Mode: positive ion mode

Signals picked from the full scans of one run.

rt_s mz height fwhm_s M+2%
354 775.198 6.5e1 4 -
354 329.979 4.4e1 3 -
355 537.229 3.5e1 3 -
355 515.240 6.3e1 3 -
355 497.232 3.8e1 2 -
355 340.292 2.7e1 4 -
356 186.954 3.2e1 4 -
356 983.027 3.1e1 4 -
356 311.126 2.4e1 4 -
357 689.201 7.0e1 5 -
357 797.269 3.6e1 3 -
357 718.200 2.7e1 4 -
357 130.966 5.9e1 40 -
359 685.175 2.3e1 4 -
359 745.190 8.3e1 5 -
359 688.193 4.5e1 3 -
359 742.205 4.1e1 4 -
359 461.193 3.2e1 3 -
361 211.134 3.3e1 4 -
362 422.221 2.2e1 3 -
363 631.164 5.5e1 4 -
363 807.337 3.7e1 3 -
363 653.136 2.2e1 3 -
364 433.239 6.4e1 3 -
364 599.112 3.9e1 2 -
364 141.958 2.9e1 10 -
365 111.983 2.4e1 11 -
365 497.139 2.0e1 4 -
365 827.262 4.1e1 3 -
365 681.175 3.0e1 4 -
366 671.194 5.6e1 6 -
366 527.150 5.8e1 3 -
366 761.186 5.3e1 4 -
367 331.077 3.1e1 3 -
368 711.184 4.1e1 5 -
369 818.235 2.8e1 3 -
370 817.219 3.9e1 5 -
371 141.959 3.6e1 12 -
372 141.963 3.1e1 4 -
372 177.053 2.1e1 6 -
